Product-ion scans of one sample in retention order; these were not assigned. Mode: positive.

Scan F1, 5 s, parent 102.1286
53.0043 1%
57.0712 3%
58.0623 1%
60.0438 100%
60.0800 47%
60.9326 1%

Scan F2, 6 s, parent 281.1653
84.0802 2%
121.0272 4%
122.0323 4%
123.0328 4%
127.0917 2%
149.0229 77%
150.0254 89%
151.0278 100%
163.0768 10%
172.9827 2%
179.1086 2%
191.0678 1%
197.1260 1%
205.0904 5%
206.0894 5%
207.0919 11%
214.1484 1%
235.1680 24%
239.1344 6%
239.1531 3%
256.1357 1%
256.1602 4%
256.1796 4%
256.2169 2%
256.2582 3%
256.2759 2%
281.1672 11%

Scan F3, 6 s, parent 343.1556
59.0643 3%
122.0377 2%
123.0386 2%
149.0228 51%
150.0275 88%
151.0283 100%
155.1629 2%
163.0769 13%
179.1092 2%
192.0710 2%
197.0943 6%
198.1357 2%
205.0799 3%
206.0897 7%
207.0925 17%
208.9503 1%
209.0804 3%
211.0857 1%
230.9453 2%
235.0116 2%
235.1682 19%
239.1325 5%
239.1521 4%
239.1984 1%
255.1284 1%
256.1678 4%
256.2162 1%
256.2719 8%
281.1146 7%
281.1638 26%
281.2057 2%
281.2512 4%
301.1382 1%
302.1452 17%

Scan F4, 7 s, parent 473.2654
59.0618 24%
149.0227 6%
150.0223 3%
150.0344 4%
151.0278 6%
163.0726 7%
187.1220 1%
206.0896 3%
207.0925 7%
235.1690 9%
256.1718 4%
279.0916 19%
279.1070 5%
281.1127 9%
281.1707 7%
302.1453 18%
343.1210 2%
343.1744 7%
343.2282 7%
366.1316 3%
366.1487 8%
366.2018 13%
366.2613 100%
366.3104 2%
473.2720 14%

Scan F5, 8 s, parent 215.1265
59.0646 5%
114.0396 10%
121.0271 5%
123.0721 8%
123.0838 23%
131.0823 23%
131.9625 10%
133.0895 5%
143.1121 5%
143.1216 29%
143.1565 55%
149.0242 100%
149.9682 4%
149.9800 8%
154.9766 9%
173.1251 3%
173.1446 6%

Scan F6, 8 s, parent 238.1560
57.0749 2%
59.0512 34%
84.0815 3%
127.0885 16%
131.0781 6%
143.0646 10%
143.1115 22%
143.1197 17%
143.1597 20%
149.0218 86%
149.9683 41%
154.0598 7%
155.1224 4%
172.9868 26%
173.1335 19%
173.1390 7%
196.9100 8%
215.0847 6%
215.0971 21%
215.1259 100%
221.1491 19%
238.1578 8%

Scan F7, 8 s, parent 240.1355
85.0397 5%
126.0508 7%
127.0861 100%
127.1071 4%
139.0824 5%
143.1517 35%
148.0752 5%
149.0248 61%
155.0504 2%
155.1172 2%
163.0977 8%
173.0908 10%
180.9739 11%
190.9498 8%
199.0071 6%
215.0764 29%
215.1253 42%
238.1202 3%
238.1461 36%

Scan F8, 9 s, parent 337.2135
59.0625 100%
149.0234 26%
205.0856 6%
279.0793 1%
279.0927 1%
279.1592 4%
292.9812 2%
303.1569 3%
313.1392 2%
313.1619 3%
313.2612 1%
335.1240 13%
335.2062 1%

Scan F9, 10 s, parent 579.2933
121.0286 2%
149.0237 100%
167.0328 10%
175.1338 1%
205.0821 3%
205.0914 2%
207.0724 2%
209.0768 2%
219.0548 3%
252.1792 1%
260.9620 3%
261.1572 4%
262.1376 1%
279.0919 5%
279.1638 12%
301.1430 62%
303.1273 1%
303.1512 1%
309.2373 5%
313.1508 5%
335.1291 24%
337.2116 6%
337.2288 11%
354.2282 4%
354.2535 6%
391.1774 2%
391.2751 7%
391.2926 7%

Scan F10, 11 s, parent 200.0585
54.9859 7%
56.9641 13%
59.0598 1%
71.9494 8%
98.9702 100%
116.9800 34%
123.0712 1%
134.9895 15%
137.0198 1%
139.9958 31%
152.9974 1%
158.0045 43%
158.9847 7%
159.0255 7%
175.0157 2%
176.0163 11%
176.9957 10%
177.0340 23%
183.0228 3%
195.0087 14%
195.0437 11%
200.0596 4%

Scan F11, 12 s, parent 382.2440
59.0508 29%
87.0455 29%
115.0771 28%
128.9513 11%
149.0233 54%
158.0121 15%
173.1177 58%
175.1339 28%
177.0440 18%
191.1283 13%
195.0181 30%
199.0707 16%
203.1274 27%
205.0844 20%
205.1302 16%
219.0476 17%
231.1580 46%
239.1046 17%
263.9930 16%
271.1787 16%
279.1649 19%
282.0352 15%
289.1798 14%
289.2013 57%
306.1804 16%
306.2315 15%
307.1695 11%
307.2103 76%
324.1461 31%
324.1846 23%
324.2138 95%
324.2366 100%
342.0108 21%
347.2516 26%
365.2150 46%
365.2908 12%

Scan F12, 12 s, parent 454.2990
101.0604 20%
149.0266 9%
159.0643 10%
163.0943 12%
175.1319 9%
181.1096 8%
217.1035 8%
217.1406 11%
231.1587 16%
241.1145 11%
247.1482 12%
271.1999 11%
279.1687 10%
289.2044 16%
296.9579 7%
307.2014 26%
307.2302 7%
307.2563 7%
324.1567 8%
324.1945 10%
324.2159 25%
324.2336 14%
324.2713 11%
340.9623 7%
347.2471 15%
365.2107 24%
365.2487 13%
382.1413 8%
382.2000 20%
382.2402 71%
382.2787 96%
382.3513 8%
413.2631 16%
437.2335 13%
437.3515 13%
454.3021 100%

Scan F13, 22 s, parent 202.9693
62.9789 1%
120.9581 100%

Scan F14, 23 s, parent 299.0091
69.0362 1%
129.0523 2%
130.9365 3%
135.0028 100%
135.0802 7%
147.0679 2%
165.0738 4%
186.9950 44%
202.9683 99%
203.0036 1%
203.0305 1%
203.0632 7%
216.9967 7%
217.0324 1%
217.0810 11%
225.0484 2%
243.0658 1%
255.1362 1%
267.1086 1%
267.1487 1%
268.9974 35%
269.0811 2%
269.1074 1%
269.1345 3%
284.8939 1%
284.9722 77%
285.0744 4%
285.1192 15%
285.1703 1%
285.1890 1%
285.2216 2%
299.0099 19%

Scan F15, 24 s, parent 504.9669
104.9913 2%
186.9951 42%
202.9697 44%
203.0659 3%
212.9685 2%
259.1237 1%
268.9976 65%
269.1184 3%
283.0588 2%
284.9717 100%
285.0632 2%
285.1150 2%
340.9699 1%
341.0151 1%
350.9983 1%
351.1064 2%
351.1352 1%
366.9762 8%
367.0731 3%
367.1500 2%
367.1747 2%
389.1618 2%
393.0840 2%
407.1176 1%
422.9632 14%
433.0049 21%
433.2344 3%
448.9795 29%
449.0770 2%
449.1024 2%
449.1227 2%
449.1550 4%
449.1789 2%
449.2158 4%
449.2532 2%
504.9679 6%

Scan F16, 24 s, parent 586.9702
186.9949 40%
202.9694 29%
212.9687 3%
253.0801 3%
253.1405 3%
268.9971 100%
276.9084 2%
284.9724 88%
295.0079 4%
351.0090 9%
366.9739 17%
367.0771 3%
367.1412 3%
422.9606 10%
422.9755 5%
433.0041 32%
433.1840 3%
448.9768 41%
449.1877 4%
504.3109 3%
504.9690 7%
505.0607 2%
505.1385 3%
514.9564 3%
515.0097 31%
515.1711 2%
515.2249 8%
530.9110 6%
530.9832 55%
531.0956 3%
531.1237 3%
531.1931 9%
531.2160 2%
531.2424 6%
531.3165 3%
586.9728 12%

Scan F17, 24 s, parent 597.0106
186.9946 45%
196.9980 3%
202.9718 13%
268.9987 100%
278.8966 3%
284.9722 51%
309.1130 4%
317.1167 10%
318.1156 4%
319.1006 24%
341.1355 6%
345.0316 7%
351.0011 8%
351.0264 5%
351.0977 6%
360.9576 7%
361.0077 4%
366.9736 13%
367.1483 5%
407.1176 3%
422.9685 14%
433.0050 59%
433.1344 3%
448.9820 35%
504.9639 6%
505.1829 4%
515.0048 42%
515.2454 6%
530.9805 39%
531.2391 9%
586.9810 17%
587.1697 5%
587.2209 4%
587.2688 7%
587.2910 5%
597.0117 37%

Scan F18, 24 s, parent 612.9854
186.9949 45%
202.9680 25%
268.9983 100%
284.9733 87%
319.0971 26%
335.1241 9%
341.0476 5%
341.1291 7%
345.0359 9%
351.0094 7%
357.1364 6%
360.9634 10%
361.0020 9%
366.9724 12%
422.9653 11%
433.0048 57%
448.9789 71%
504.9739 5%
515.0079 46%
515.1344 7%
515.2231 6%
515.2544 12%
530.9822 54%
531.0710 5%
531.1450 5%
531.2524 7%
586.9615 10%
587.2867 8%
596.9650 5%
597.0137 42%
597.2150 7%
597.2488 12%
597.2838 8%
597.3190 21%
597.3694 5%
612.9861 35%

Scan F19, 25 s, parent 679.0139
186.9958 30%
202.9689 33%
268.9995 94%
278.9544 8%
284.9723 100%
317.1093 10%
319.0964 15%
335.1141 10%
335.1367 16%
350.9948 12%
360.9590 22%
360.9979 14%
366.9783 24%
422.9706 12%
433.0095 67%
448.9801 78%
515.0115 62%
530.9757 42%
531.0000 22%
531.0875 8%
531.1608 9%
531.1991 12%
586.9739 13%
587.2642 8%
587.2963 8%
597.0056 31%
597.2364 11%
597.2778 11%
597.3238 12%
612.9894 78%
613.1876 13%
613.2263 9%
613.2606 14%
613.2942 14%
613.3176 12%
613.3485 11%

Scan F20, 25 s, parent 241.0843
59.0627 2%
69.0736 3%
98.9733 8%
116.9849 6%
120.9258 7%
121.0632 2%
121.1031 4%
123.0832 3%
125.0574 4%
128.0678 3%
134.9958 2%
136.9405 100%
137.0628 2%
137.0946 5%
138.0494 2%
140.0027 14%
145.1014 11%
149.0218 6%
150.0226 4%
158.0157 7%
163.0766 3%
163.1586 3%
167.0705 3%
177.0409 7%
180.9805 11%
181.0252 8%
195.0256 4%
198.9846 9%
201.1013 3%
218.9416 20%
218.9813 15%
219.0614 7%
219.1000 12%
219.1802 4%
223.1700 4%
241.0826 36%

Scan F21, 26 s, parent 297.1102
149.0230 12%
150.0287 10%
157.0527 2%
158.0553 3%
159.0775 3%
165.0881 2%
167.0997 2%
169.0785 2%
183.0632 2%
198.9915 2%
205.0842 2%
206.0887 3%
207.1030 2%
212.9682 5%
215.0735 2%
215.1227 4%
218.9464 3%
221.1131 3%
223.0899 2%
225.0781 2%
237.1124 3%
239.1297 2%
241.0802 7%
241.0960 5%
241.1420 4%
257.0611 4%
257.0954 8%
257.1328 11%
280.1678 3%
294.9743 2%
295.0137 100%
295.0997 23%
295.1288 12%
295.1512 25%
295.1931 6%
295.2295 2%

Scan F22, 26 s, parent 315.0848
59.0627 19%
138.9396 1%
150.9751 4%
169.0457 1%
220.9448 1%
232.9696 1%
233.0587 1%
233.0786 4%
233.1131 1%
241.0913 1%
257.1343 1%
258.9417 1%
295.0139 12%
295.0972 2%
295.1221 1%
295.1512 5%
297.0090 2%
297.0612 1%
297.1126 9%
297.1539 2%
297.1752 1%
297.2097 2%
303.1200 100%
303.1780 1%
303.1946 1%
315.0889 47%

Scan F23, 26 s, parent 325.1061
135.0793 1%
160.8996 3%
233.0804 2%
237.1053 2%
243.1181 1%
279.1227 1%
295.0145 3%
295.1232 1%
297.1118 2%
303.1214 18%
315.0873 9%
315.1157 2%
315.1343 3%
315.1771 5%
318.0834 2%
319.0946 100%
319.1891 1%
325.1094 14%

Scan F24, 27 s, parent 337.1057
59.0632 14%
160.9016 3%
163.0752 1%
195.0416 1%
209.1168 2%
221.1104 1%
233.0785 2%
233.1070 2%
237.1042 3%
237.1457 2%
243.1185 2%
251.1278 1%
254.9204 1%
254.9830 2%
255.0975 4%
255.1149 3%
255.1551 3%
279.1223 4%
295.0135 3%
297.0891 1%
297.1210 2%
303.1217 16%
307.1193 1%
307.1520 1%
315.0854 8%
315.1081 7%
315.1731 4%
319.0947 100%
319.1546 4%
319.1918 4%
325.0265 2%
325.1016 11%
325.1412 51%
325.1911 4%
325.2407 8%
337.1063 72%

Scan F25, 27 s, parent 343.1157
59.0630 3%
153.0298 2%
163.0761 3%
180.0499 2%
183.0403 2%
213.0526 6%
233.0716 2%
237.1073 2%
255.0673 2%
255.1022 8%
261.1095 17%
269.0858 3%
279.1228 2%
281.1959 2%
295.1516 3%
297.1085 3%
301.1473 2%
302.1481 12%
303.1239 14%
315.0835 9%
315.1170 3%
315.1766 3%
319.0956 71%
319.1452 2%
319.1650 2%
325.0401 2%
325.1105 7%
325.1458 36%
325.2000 5%
325.2358 4%
337.1034 100%
337.1567 18%
337.1953 12%
337.2226 5%
337.2480 2%
343.1180 48%

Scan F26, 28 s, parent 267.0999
109.1038 7%
119.0848 8%
121.0643 12%
123.0427 7%
123.0855 14%
129.0592 14%
133.0673 19%
133.1032 21%
135.0803 51%
135.1163 16%
137.0928 14%
141.0887 7%
149.0679 7%
151.0741 7%
159.1142 7%
165.0857 18%
165.1292 9%
179.1017 10%
195.0971 10%
207.0958 14%
215.1280 26%
221.1950 15%
231.1412 10%
235.1379 16%
235.1626 9%
249.1624 11%
249.1702 7%
249.1837 46%
250.1202 22%
251.1043 27%
251.1282 43%
251.1783 35%
253.0833 25%
253.1102 9%
253.1387 100%
253.1813 42%

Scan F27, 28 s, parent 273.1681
59.0630 10%
95.0834 3%
123.0814 9%
131.0946 3%
133.0672 3%
135.0831 9%
135.1152 3%
137.0984 4%
139.0795 3%
147.0714 3%
181.0906 5%
183.0991 4%
189.1306 3%
193.1061 3%
195.1322 3%
196.1332 3%
196.1442 4%
207.1002 4%
209.1127 3%
215.1327 3%
235.1652 3%
238.1479 3%
241.1469 3%
249.1852 6%
251.1248 4%
251.1928 3%
253.0712 4%
253.1189 4%
253.1408 16%
253.1697 3%
256.1565 7%
267.1132 47%
267.1556 48%
267.1833 9%
267.2042 5%
273.1664 100%

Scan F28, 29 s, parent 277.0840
129.0748 4%
131.0471 12%
131.0840 20%
133.0503 5%
139.0019 7%
141.0702 14%
144.0573 32%
157.0494 55%
159.0800 97%
161.1298 6%
169.0744 9%
179.1416 6%
203.0913 16%
207.1361 9%
221.1501 8%
225.1366 6%
225.1545 5%
239.1682 6%
239.1952 5%
242.1417 4%
253.1326 18%
256.1620 8%
257.0594 100%
257.1360 8%
257.1755 15%
267.0963 12%
267.1265 9%
267.1588 23%
267.1925 5%
273.1166 17%
273.1685 59%
274.0831 23%
274.1612 11%
274.2728 6%
275.0660 4%
277.0813 76%

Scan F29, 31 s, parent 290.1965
121.1031 6%
123.0819 6%
133.0649 9%
135.0790 14%
135.1168 6%
137.0937 5%
139.1103 6%
149.0233 12%
153.0969 4%
157.0997 5%
163.0736 5%
163.1100 12%
167.0845 4%
177.1301 4%
181.1220 9%
191.1037 6%
194.1217 6%
195.1396 4%
205.1562 5%
209.1210 8%
213.1490 8%
223.1337 4%
227.1291 9%
239.1333 4%
241.1454 21%
241.1895 3%
248.0800 9%
255.1597 8%
255.1942 6%
261.1100 100%
261.1361 7%
265.1075 8%
265.1418 23%
265.1772 27%
273.1679 16%
273.2131 4%

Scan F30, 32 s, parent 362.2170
155.1044 13%
157.0840 22%
163.0744 100%
163.1129 14%
205.1328 18%
209.1236 18%
223.1336 16%
233.1467 16%
237.1450 27%
251.1694 14%
261.1110 68%
261.1450 16%
265.1380 14%
265.1764 28%
269.1724 17%
293.1896 19%
297.1685 18%
301.1419 20%
311.1843 22%
311.2109 15%
318.1897 23%
318.2163 18%
318.2988 15%
325.2050 44%
325.2408 18%
327.2122 25%
329.1927 38%
329.2436 14%
343.2126 22%
345.2526 15%
346.2213 36%
346.2550 34%
360.1950 13%
360.2247 21%
360.2429 37%
362.2181 54%

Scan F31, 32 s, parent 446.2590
59.0632 100%
60.0643 14%
60.0824 6%
105.0722 5%
119.0866 21%
129.0574 6%
133.0668 5%
135.0801 8%
147.0662 4%
154.1184 5%
163.0769 6%
189.0637 5%
194.1254 6%
223.1758 7%
261.1116 12%
261.1489 5%
271.1668 5%
293.2149 5%
295.1238 4%
295.1914 5%
311.1861 4%
311.2233 8%
318.1194 8%
318.2079 5%
325.2404 4%
329.0117 5%
345.2090 6%
360.2384 9%
360.3099 4%
360.3582 4%
362.1737 5%
362.2169 13%
362.3145 18%
415.2135 6%
429.1884 16%
429.2494 5%

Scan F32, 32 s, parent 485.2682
71.0622 13%
119.0860 3%
135.0799 4%
281.1395 5%
415.2134 28%
446.2493 1%
453.1683 100%
457.1732 4%
457.2032 1%
457.2599 2%
460.2204 2%
460.2668 68%
485.2624 11%

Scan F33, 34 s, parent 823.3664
281.1388 2%
387.1803 8%
404.2067 4%
409.1635 24%
415.2129 31%
432.2388 13%
437.1944 100%
818.4131 11%
823.3680 30%

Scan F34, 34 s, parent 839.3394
409.1635 13%
415.2123 2%
425.1377 28%
432.2416 1%
437.1952 67%
453.1692 100%
818.4161 2%
823.3683 20%
839.3467 20%

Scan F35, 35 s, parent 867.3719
437.1956 12%
451.7314 2%
453.1685 100%
851.3987 1%
867.3743 41%

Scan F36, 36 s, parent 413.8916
115.0490 2%
119.0824 6%
119.0932 5%
131.0820 3%
131.0950 2%
133.0617 9%
133.1034 21%
143.0868 4%
145.0724 4%
147.0831 4%
147.1167 8%
151.1129 4%
155.0151 18%
159.1166 2%
161.0846 2%
161.0971 9%
167.1032 3%
173.1313 6%
175.1162 6%
187.1513 7%
189.1279 3%
189.1618 9%
191.1475 18%
203.1734 4%
205.1658 6%
207.1713 6%
231.1761 28%
247.0773 42%
247.1223 7%
247.1281 6%
247.1639 11%
247.1861 6%
249.0737 8%
249.1049 3%
249.1416 11%
249.1851 100%

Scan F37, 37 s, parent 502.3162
88.1132 38%
119.0856 1%
415.2106 1%
473.2663 30%
500.7191 1%
502.3177 100%

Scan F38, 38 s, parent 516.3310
60.0836 2%
101.0709 1%
101.1073 2%
102.1282 73%
119.0875 1%
185.0134 1%
203.0236 1%
251.0580 2%
269.0708 1%
277.0741 2%
295.0849 1%
319.0866 1%
379.1077 3%
415.2109 2%
453.1619 6%
471.1721 12%
473.2607 2%
502.3164 61%
513.1812 68%
513.2952 2%
513.3223 1%
516.3332 100%

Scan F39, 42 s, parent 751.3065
337.1053 11%
437.1948 100%
453.1685 49%
751.3033 14%

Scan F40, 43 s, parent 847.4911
119.0858 12%
120.0889 4%
135.0805 4%
136.0840 1%
281.1391 10%
282.1425 5%
295.1183 3%
296.1217 1%
397.2021 2%
398.2048 2%
413.8965 1%
414.8923 1%
415.2119 100%
416.2163 89%
432.2389 41%
433.2433 42%
437.1952 1%

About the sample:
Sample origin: Mus musculus
Material: retinal tissue
Time: 1 year old
Genotype: Abca1/Abcg1 double knockout, rod specific
Project: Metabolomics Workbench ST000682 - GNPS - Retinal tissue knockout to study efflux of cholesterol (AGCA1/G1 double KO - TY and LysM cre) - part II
